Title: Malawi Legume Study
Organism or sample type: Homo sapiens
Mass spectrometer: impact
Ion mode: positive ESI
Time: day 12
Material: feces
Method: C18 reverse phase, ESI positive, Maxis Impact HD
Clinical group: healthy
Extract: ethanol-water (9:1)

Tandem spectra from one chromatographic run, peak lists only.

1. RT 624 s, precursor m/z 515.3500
"m/z","相対強度"
"144.1500","10.9"
"147.9990","6.5"
"164.0027","7.2"
"191.0123","11.6"
"195.0085","10.4"
"195.9720","7.7"
"226.9508","16.7"
"243.9419","6.8"
"251.1127","6.5"
"257.1043","6.5"
"263.9598","8.9"
"309.1383","8.2"
"312.1448","7.5"
"399.7349","9.7"
"473.0201","10.4"
"512.3900","10.9"
"513.2531","7.7"
"515.3547","100.0"

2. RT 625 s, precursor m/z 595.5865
"m/z","相対強度"
"83.0920","13.1"
"90.9762","15.8"
"195.9663","45.7"
"226.9511","35.1"
"235.9668","34.7"
"260.9589","18.2"
"263.9581","35.4"
"282.2862","13.4"
"331.9619","23.7"
"337.1026","12.4"
"362.9273","19.9"
"368.9527","64.9"
"385.2352","12.4"
"436.9369","22.7"
"504.9299","100.0"
"505.9257","19.2"
"593.2889","16.8"
"593.4075","13.4"

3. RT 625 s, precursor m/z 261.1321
"m/z","相対強度"
"87.9775","5.1"
"90.9760","23.7"
"91.9826","5.3"
"126.0251","4.6"
"127.0230","5.6"
"129.0556","5.6"
"149.0934","5.8"
"162.0883","8.4"
"164.1060","7.2"
"177.1163","7.9"
"178.1217","4.6"
"219.0606","4.6"
"220.1741","5.8"
"221.8909","6.5"
"243.1003","4.4"
"261.1297","100.0"

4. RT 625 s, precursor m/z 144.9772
"m/z","相対強度"
"121.9661","100.0"
"122.9711","3.2"
"123.9641","3.1"
"131.9599","12.9"

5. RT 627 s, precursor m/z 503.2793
"m/z","相対強度"
"90.9745","14.0"
"134.9890","13.4"
"159.9677","6.5"
"162.9991","11.6"
"234.0211","7.8"
"240.9731","6.5"
"284.2848","7.1"
"337.0065","6.5"
"365.1363","9.1"
"367.1882","6.7"
"368.1765","8.2"
"369.0027","7.1"
"452.8092","7.8"
"459.2883","9.8"
"501.3045","18.7"
"501.3343","21.8"
"501.3675","14.9"
"503.2847","100.0"

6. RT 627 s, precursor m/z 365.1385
"m/z","相対強度"
"90.9746","15.3"
"158.9622","20.7"
"162.9966","3.0"
"170.0833","1.8"
"190.0984","1.7"
"198.1069","1.7"
"226.8747","2.1"
"226.9168","2.7"
"226.9524","18.8"
"249.1048","1.6"
"260.1528","1.6"
"263.1264","1.9"
"282.8403","2.1"
"289.1301","1.9"
"295.8938","2.1"
"302.0477","1.9"
"363.1835","2.1"
"365.1358","100.0"

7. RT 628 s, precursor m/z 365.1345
"m/z","相対強度"
"90.9765","13.7"
"100.1127","1.1"
"141.9880","1.1"
"158.9640","16.0"
"159.9646","1.6"
"170.0346","2.6"
"226.9513","17.4"
"227.9519","2.6"
"229.0359","1.1"
"235.1367","1.1"
"298.1047","1.1"
"303.1568","1.1"
"337.3553","1.1"
"347.3396","1.5"
"349.6661","1.3"
"363.1767","3.6"
"363.2091","2.4"
"365.1365","100.0"

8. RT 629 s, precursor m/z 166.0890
"m/z","相対強度"
"84.0438","7.4"
"124.0867","100.0"
"125.0759","10.4"
"148.0873","4.7"

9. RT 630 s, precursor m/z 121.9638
"m/z","相対強度"
"82.0638","5.2"
"121.9659","100.0"

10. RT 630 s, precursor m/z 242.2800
"m/z","相対強度"
"85.0976","32.6"
"87.9747","47.4"
"90.9758","77.9"
"107.9646","56.8"
"107.9876","17.9"
"148.0788","24.2"
"152.9435","17.9"
"173.9888","61.0"
"175.0381","18.9"
"185.0900","23.2"
"187.1087","21.1"
"189.0965","22.1"
"195.9718","100.0"
"200.2003","16.8"
"213.9831","91.6"
"214.9797","20.0"

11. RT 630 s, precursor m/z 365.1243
"m/z","相対強度"
"90.9310","6.8"
"90.9771","62.8"
"137.0562","7.7"
"145.1034","6.2"
"158.9612","58.9"
"162.9960","9.2"
"193.0083","7.7"
"193.0842","7.3"
"195.0989","7.9"
"213.1089","8.4"
"226.9525","100.0"
"243.0988","12.3"
"252.8326","9.7"
"277.1291","9.2"
"296.9088","6.6"
"303.1560","13.4"
"323.1932","7.5"
"363.1714","20.0"

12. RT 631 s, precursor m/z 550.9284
"m/z","相対強度"
"166.0879","45.0"
"175.9559","56.6"
"196.0455","50.0"
"235.9588","45.0"
"258.1499","76.6"
"263.9616","100.0"
"294.3181","63.3"
"298.3483","48.3"
"298.9776","50.0"
"306.8739","50.0"
"321.1961","50.0"
"383.0240","46.6"
"412.9922","46.6"
"473.2281","46.6"
"493.2854","51.7"
"521.6672","56.6"
"549.2112","55.0"
"549.3202","50.0"
